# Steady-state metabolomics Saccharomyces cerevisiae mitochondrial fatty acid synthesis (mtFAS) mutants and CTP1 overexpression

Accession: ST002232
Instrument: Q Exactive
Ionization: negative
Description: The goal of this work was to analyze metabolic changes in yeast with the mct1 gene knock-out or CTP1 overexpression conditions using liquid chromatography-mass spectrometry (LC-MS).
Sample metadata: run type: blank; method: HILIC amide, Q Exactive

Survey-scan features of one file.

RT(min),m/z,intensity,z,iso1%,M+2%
1.08,78.959,2.2e6,-,-,-
1.08,141.018,8.8e5,-,-,-
1.08,115.921,3.4e6,1,10,-
1.08,117.929,2.7e6,-,-,-
1.08,162.894,2.5e6,-,-,-
1.08,160.893,1.8e6,-,-,-
1.08,99.926,1.6e6,-,-,-
1.08,130.088,1.4e6,-,-,-
1.08,87.009,1.3e6,-,-,-
1.08,94.981,1.2e6,-,-,-
1.08,114.934,1.2e6,-,-,-
1.08,79.957,1.1e6,-,-,-
1.08,111.009,8.7e5,-,-,-
1.08,125.929,8.6e5,-,-,-
1.09,82.030,2.0e6,-,-,-
1.09,216.909,1.6e6,-,-,-
1.09,75.009,1.5e6,-,-,-
1.09,248.973,1.4e6,-,-,-
1.09,141.021,1.2e6,-,-,-
1.09,112.041,9.0e5,-,-,-
1.09,242.850,8.1e5,-,-,-
1.09,101.000,9.3e5,-,-,-
1.09,124.041,8.8e5,-,-,-
1.09,257.845,4.0e6,-,-,-
1.09,132.901,3.0e6,-,-,-
1.09,180.883,2.9e6,-,-,-
1.09,158.939,2.7e6,-,-,-
1.09,161.914,2.0e6,-,-,-
1.09,165.935,1.5e6,-,-,-
1.09,234.820,1.3e6,-,-,-
1.09,121.030,1.0e6,-,-,-
1.09,181.878,1.0e6,-,-,-
1.09,216.008,9.7e5,-,-,-
1.09,99.009,8.8e5,-,-,-
1.09,276.842,7.8e5,-,-,-
1.10,221.067,7.8e5,-,-,-
1.10,503.162,3.7e6,1,18,-
1.10,255.233,2.2e6,1,18,-
1.10,601.129,1.3e6,-,-,-
1.11,283.264,3.7e6,1,20,-
1.12,91.034,2.7e6,-,-,-
1.12,118.005,2.0e6,-,-,-
1.12,149.072,1.1e6,-,-,-
1.12,133.056,1.0e6,-,-,-
1.12,133.016,8.4e5,-,-,-
1.12,121.056,8.3e5,-,-,-
1.13,134.047,1.3e6,-,-,-
1.13,216.854,1.0e6,-,-,-
1.14,121.056,8.2e5,-,-,-
1.14,159.056,9.1e5,-,-,-
1.14,260.115,8.4e5,-,-,-
1.17,137.941,8.9e5,-,-,-
1.17,124.056,1.1e6,-,-,-
1.18,124.015,1.8e6,-,-,-
1.18,97.041,3.6e6,-,-,-
1.18,152.003,2.6e6,-,-,-
1.18,129.034,2.6e6,-,-,-
1.18,118.005,2.6e6,-,-,-
1.18,235.074,2.1e6,-,-,-
1.18,183.031,2.0e6,-,-,-
1.18,135.945,1.9e6,-,-,-
1.18,221.058,1.7e6,-,-,-
1.18,128.026,1.5e6,-,-,-
1.18,103.018,1.5e6,-,-,-
1.18,262.084,1.3e6,-,-,-
1.18,168.057,1.3e6,-,-,-
1.18,120.033,1.2e6,-,-,-
1.18,221.104,1.1e6,-,-,-
1.18,90.035,1.0e6,-,-,-
1.18,108.046,1.0e6,-,-,-
1.18,170.060,1.0e6,-,-,-
1.18,160.015,9.7e5,-,-,-
1.18,157.016,9.6e5,-,-,-
1.18,118.045,9.3e5,-,-,-
1.18,304.131,9.1e5,-,-,-
1.18,247.074,8.9e5,-,-,-
1.18,206.047,8.5e5,-,-,-
1.18,126.031,8.5e5,-,-,-
1.18,240.108,8.5e5,-,-,-
1.18,80.002,8.4e5,-,-,-
1.18,90.018,8.1e5,-,-,-
1.18,307.106,8.1e5,-,-,-
1.18,163.071,7.9e5,-,-,-
1.18,283.131,7.9e5,-,-,-
1.19,120.061,1.6e6,-,-,-
1.19,191.013,1.3e6,-,-,-
1.19,130.029,1.7e6,-,-,-
1.19,142.016,9.3e5,-,-,-
1.20,135.971,1.4e6,-,-,-
1.20,167.036,2.2e6,-,-,-
1.20,103.018,1.3e6,-,-,-
1.20,203.077,8.2e5,-,-,-
1.22,106.036,2.0e6,-,-,-
1.22,106.046,1.9e6,-,-,-
1.22,97.005,1.3e6,-,-,-
1.22,106.005,1.3e6,-,-,-
1.22,123.040,8.7e5,-,-,-
1.23,281.248,9.2e5,-,-,-
1.23,134.047,1.3e6,-,-,-
1.24,260.839,2.4e6,-,-,-
1.24,261.835,2.0e6,-,-,-
1.26,108.040,1.8e6,-,-,-
1.26,143.049,1.4e6,-,-,-
1.26,106.046,1.3e6,-,-,-
1.26,122.040,1.1e6,-,-,-
1.26,279.100,1.2e6,-,-,-
1.26,225.078,1.0e6,-,-,-
1.26,242.116,8.6e5,-,-,-
1.26,318.122,8.0e5,-,-,-
1.26,234.100,7.8e5,-,-,-
1.27,264.100,3.9e6,-,-,-
1.27,222.079,3.2e6,-,-,-
1.27,118.005,3.2e6,-,-,-
1.27,152.003,2.5e6,-,-,-
1.27,145.016,2.5e6,-,-,-
1.27,236.094,2.5e6,-,-,-
1.27,164.083,2.5e6,-,-,-
1.27,140.026,1.9e6,-,-,-
1.27,291.111,1.9e6,-,-,-
1.27,121.056,1.7e6,-,-,-
1.27,185.071,1.6e6,-,-,-
1.27,226.093,1.4e6,-,-,-
1.27,252.089,1.3e6,-,-,-
1.27,151.026,1.3e6,-,-,-
1.27,121.005,9.5e5,-,-,-
1.27,170.056,8.3e5,-,-,-
1.27,195.068,3.9e6,-,-,-
1.27,172.052,3.8e6,-,-,-
1.27,121.028,3.2e6,-,-,-
1.27,197.058,3.2e6,-,-,-
1.27,146.047,3.1e6,-,-,-
1.27,203.094,3.0e6,-,-,-
1.27,278.116,3.0e6,-,-,-
1.27,148.063,3.0e6,-,-,-
1.27,235.074,2.8e6,-,-,-
1.27,77.014,2.7e6,-,-,-
1.27,154.041,2.7e6,-,-,-
1.27,94.041,2.6e6,-,-,-
1.27,167.037,2.5e6,-,-,-
1.27,129.046,2.4e6,-,-,-
1.27,131.062,2.3e6,-,-,-
1.27,106.046,2.3e6,-,-,-
1.27,94.030,2.3e6,-,-,-
1.27,147.057,2.1e6,-,-,-
1.27,114.010,2.1e6,-,-,-
1.27,209.058,2.0e6,-,-,-
1.27,187.082,1.9e6,-,-,-
1.27,279.111,1.9e6,-,-,-
1.27,238.074,1.9e6,-,-,-
1.27,95.062,1.9e6,-,-,-
1.27,226.085,1.8e6,-,-,-
1.27,130.029,1.8e6,-,-,-
1.27,197.047,1.8e6,-,-,-
1.27,103.018,1.7e6,-,-,-
1.27,183.031,1.6e6,-,-,-
1.27,165.042,1.6e6,-,-,-
1.27,186.086,1.5e6,-,-,-
1.27,137.047,1.5e6,-,-,-
1.27,84.029,1.5e6,-,-,-
1.27,92.029,1.4e6,-,-,-
1.27,147.044,1.2e6,-,-,-
1.27,145.041,1.1e6,-,-,-
1.27,202.062,1.1e6,-,-,-
1.27,185.066,1.1e6,-,-,-
1.27,106.030,1.0e6,-,-,-
1.27,245.079,9.1e5,-,-,-
1.27,111.057,9.0e5,-,-,-
1.27,255.100,3.8e6,-,-,-
1.27,165.078,3.1e6,-,-,-
1.27,250.085,2.4e6,-,-,-
1.27,123.068,1.9e6,-,-,-
1.27,122.025,1.3e6,-,-,-
1.27,323.137,1.0e6,-,-,-
1.27,269.079,9.9e5,-,-,-
1.27,229.121,9.4e5,-,-,-
1.27,141.067,9.2e5,-,-,-
1.27,297.110,7.8e5,-,-,-
1.28,176.083,2.9e6,-,-,-
1.28,240.089,2.8e6,-,-,-
1.28,276.100,2.5e6,-,-,-
1.28,290.116,2.2e6,-,-,-
1.28,296.126,2.0e6,-,-,-
1.28,317.127,2.0e6,-,-,-
1.28,231.100,1.8e6,-,-,-
1.28,268.132,1.7e6,-,-,-
1.28,281.115,1.7e6,-,-,-
1.28,306.111,1.4e6,-,-,-
1.28,308.126,1.4e6,-,-,-
1.28,307.142,1.4e6,-,-,-
1.28,307.106,1.3e6,-,-,-
1.28,344.138,1.3e6,-,-,-
1.28,232.120,1.3e6,-,-,-
1.28,304.131,1.3e6,-,-,-
1.28,292.095,1.2e6,-,-,-
1.28,283.131,1.2e6,-,-,-
1.28,244.120,1.2e6,-,-,-
1.28,254.079,1.2e6,-,-,-
1.28,362.148,1.1e6,-,-,-
1.28,265.095,1.1e6,-,-,-
1.28,270.099,1.1e6,-,-,-
1.28,310.142,1.0e6,-,-,-
1.28,220.084,9.7e5,-,-,-
1.28,217.109,9.6e5,-,-,-
1.28,333.122,9.4e5,-,-,-
1.28,256.120,8.8e5,-,-,-
1.28,273.110,8.6e5,-,-,-
1.28,233.104,8.4e5,-,-,-
1.28,298.142,8.2e5,-,-,-
1.28,288.100,8.2e5,-,-,-
1.28,205.109,8.0e5,-,-,-
1.28,255.136,7.8e5,-,-,-
1.28,260.839,1.8e6,-,-,-
1.30,134.047,1.2e6,-,-,-
1.31,106.037,1.3e6,-,-,-
1.33,160.088,1.7e6,-,-,-
1.33,152.083,9.2e5,-,-,-
1.33,145.041,8.3e5,-,-,-
1.34,134.040,2.0e6,-,-,-
1.34,184.071,1.2e6,-,-,-
1.34,169.016,1.1e6,-,-,-
1.34,288.100,9.8e5,-,-,-
1.34,210.042,9.5e5,-,-,-
1.34,117.046,3.1e6,-,-,-
1.34,120.044,1.3e6,-,-,-
1.34,259.095,8.6e5,-,-,-
1.34,90.018,8.2e5,-,-,-
1.34,206.047,8.2e5,-,-,-
1.34,281.248,7.7e5,-,-,-
1.34,178.062,2.9e6,-,-,-
1.34,178.082,8.6e5,-,-,-
1.34,113.000,7.8e5,-,-,-
1.36,134.047,1.2e6,-,-,-
1.36,170.060,9.7e5,-,-,-
1.36,145.041,8.6e5,-,-,-
1.36,242.116,8.0e5,-,-,-
1.36,309.122,1.2e6,-,-,-
1.36,289.095,1.1e6,-,-,-
1.36,335.137,1.0e6,-,-,-
1.36,212.069,1.0e6,-,-,-
1.36,161.036,9.3e5,-,-,-
1.36,307.106,8.9e5,-,-,-
1.36,215.077,8.6e5,-,-,-
1.39,136.892,8.6e5,-,-,-
1.41,120.061,2.0e6,-,-,-
1.41,199.063,3.8e6,-,-,-
1.41,134.060,3.7e6,-,-,-
1.41,187.074,3.7e6,-,-,-
1.41,249.089,3.3e6,-,-,-
1.41,146.047,3.3e6,-,-,-
1.41,212.058,3.2e6,-,-,-
1.41,208.063,2.9e6,-,-,-
1.41,160.071,2.4e6,-,-,-
1.41,119.037,2.3e6,-,-,-
1.41,250.085,2.3e6,-,-,-
1.41,167.036,2.2e6,-,-,-
1.41,198.042,2.1e6,-,-,-
1.41,156.032,1.9e6,-,-,-
1.41,152.003,1.8e6,-,-,-
1.41,280.095,1.8e6,-,-,-
1.41,221.058,1.7e6,-,-,-
1.41,209.058,1.7e6,-,-,-
1.41,135.040,1.6e6,-,-,-
1.41,140.026,1.5e6,-,-,-
1.41,201.042,1.3e6,-,-,-
1.41,236.069,1.2e6,-,-,-
1.41,134.047,1.2e6,-,-,-
1.41,92.029,1.2e6,-,-,-
1.41,234.078,1.1e6,-,-,-
1.41,197.066,1.1e6,-,-,-
1.41,330.122,1.0e6,-,-,-
1.41,224.069,9.6e5,-,-,-
1.41,288.100,9.5e5,-,-,-
1.41,93.013,9.4e5,-,-,-
1.41,156.040,9.2e5,-,-,-
1.41,198.086,9.2e5,-,-,-
1.41,206.068,9.2e5,-,-,-
1.41,107.013,8.7e5,-,-,-
1.41,108.034,8.6e5,-,-,-
1.41,192.089,8.5e5,-,-,-
1.41,132.032,8.5e5,-,-,-
1.41,228.053,8.4e5,-,-,-
1.41,224.058,1.7e6,-,-,-
1.41,168.032,1.7e6,-,-,-
1.41,185.058,1.3e6,-,-,-
1.41,170.036,1.1e6,-,-,-
1.41,220.063,1.1e6,-,-,-
1.41,210.042,1.0e6,-,-,-
1.41,162.087,9.6e5,-,-,-
1.41,144.032,9.5e5,-,-,-
1.41,128.013,9.2e5,-,-,-
1.41,174.050,9.0e5,-,-,-
1.41,207.042,8.6e5,-,-,-
1.41,154.029,8.4e5,-,-,-
1.41,160.076,7.8e5,-,-,-
1.42,191.013,1.2e6,-,-,-
1.42,194.928,1.1e6,-,-,-
1.42,289.095,1.1e6,-,-,-
1.42,344.137,1.0e6,-,-,-
1.42,316.106,9.7e5,-,-,-
1.43,137.060,1.1e6,-,-,-
1.44,101.000,1.2e6,-,-,-
1.44,169.040,1.2e6,-,-,-
1.44,283.095,8.9e5,-,-,-
1.44,234.100,7.9e5,-,-,-
1.44,170.060,7.9e5,-,-,-
1.45,103.018,1.9e6,-,-,-
1.45,123.032,1.6e6,-,-,-
1.45,271.131,1.1e6,-,-,-
1.45,160.015,1.0e6,-,-,-
1.45,203.069,9.4e5,-,-,-
1.45,212.069,8.0e5,-,-,-
1.45,145.041,1.0e6,-,-,-
1.46,134.047,9.3e5,-,-,-
1.46,147.020,8.6e5,-,-,-
1.47,113.000,1.1e6,-,-,-
1.47,184.027,8.7e5,-,-,-
1.49,188.066,1.1e6,-,-,-
1.49,134.047,9.5e5,-,-,-
1.51,144.032,9.2e5,-,-,-
1.51,79.030,3.7e6,-,-,-
1.51,118.005,3.6e6,-,-,-
1.51,144.044,3.5e6,-,-,-
1.51,114.010,2.3e6,-,-,-
1.51,102.010,2.1e6,-,-,-
1.51,133.016,1.9e6,-,-,-
1.51,90.013,1.7e6,-,-,-
1.51,103.031,1.6e6,-,-,-
1.51,148.016,1.3e6,-,-,-
1.51,217.084,1.2e6,-,-,-
1.51,183.043,1.2e6,-,-,-
1.51,185.066,1.1e6,-,-,-
1.51,128.013,1.1e6,-,-,-
1.51,136.056,1.1e6,-,-,-
1.51,169.016,9.6e5,-,-,-
1.51,184.027,9.3e5,-,-,-
1.51,96.060,9.3e5,-,-,-
1.51,212.069,8.9e5,-,-,-
1.51,307.106,8.7e5,-,-,-
1.51,170.036,8.3e5,-,-,-
1.51,330.122,8.2e5,-,-,-
1.51,162.055,7.9e5,-,-,-
1.51,147.020,7.9e5,-,-,-
1.51,123.020,3.3e6,-,-,-
1.51,146.056,3.3e6,-,-,-
1.51,238.085,2.9e6,-,-,-
1.51,124.016,2.8e6,-,-,-
1.51,197.058,2.8e6,-,-,-
1.51,186.042,2.7e6,-,-,-
1.51,145.016,2.5e6,-,-,-
1.51,129.034,2.2e6,-,-,-
1.51,119.049,2.2e6,-,-,-
1.51,110.044,1.9e6,-,-,-
1.51,226.093,1.7e6,-,-,-
1.51,134.056,1.7e6,-,-,-
1.51,157.016,1.6e6,-,-,-
1.51,175.026,1.5e6,-,-,-
1.51,133.057,1.5e6,-,-,-
1.51,164.066,1.4e6,-,-,-
1.51,142.016,1.3e6,-,-,-
1.51,117.029,1.1e6,-,-,-
1.51,158.060,1.0e6,-,-,-
1.51,154.029,9.5e5,-,-,-
1.51,118.045,9.3e5,-,-,-
1.51,247.074,8.5e5,-,-,-
1.51,108.046,8.5e5,-,-,-
1.51,145.041,8.3e5,-,-,-
1.51,172.039,8.3e5,-,-,-
1.51,206.047,7.7e5,-,-,-
1.52,251.069,1.4e6,-,-,-
1.52,194.047,1.4e6,-,-,-
1.52,132.033,1.0e6,-,-,-
1.52,190.081,1.0e6,-,-,-
1.52,90.035,1.0e6,-,-,-
1.52,161.011,8.6e5,-,-,-
1.52,265.095,8.5e5,-,-,-
1.54,106.046,1.3e6,-,-,-
1.55,277.120,9.1e5,-,-,-
1.55,148.088,8.2e5,-,-,-
1.55,271.131,8.0e5,-,-,-
1.55,320.126,7.9e5,-,-,-
1.55,295.106,8.4e5,-,-,-
1.55,110.000,7.7e5,-,-,-
1.55,196.885,3.0e6,-,-,-
1.55,135.971,1.4e6,-,-,-
1.55,134.047,1.1e6,-,-,-
1.55,232.883,9.0e5,-,-,-
1.55,207.089,8.5e5,-,-,-
1.56,194.928,1.8e6,-,-,-
1.56,89.018,8.2e5,-,-,-
1.57,145.016,2.2e6,-,-,-
1.57,106.046,1.7e6,-,-,-
1.57,92.029,1.1e6,-,-,-
1.57,93.029,8.3e5,-,-,-
1.57,169.016,7.7e5,-,-,-
1.58,221.104,9.4e5,-,-,-
1.59,145.041,8.6e5,-,-,-
1.59,319.143,1.6e6,-,-,-
1.59,137.072,1.0e6,-,-,-
1.59,134.047,9.4e5,-,-,-
1.59,335.137,9.0e5,-,-,-
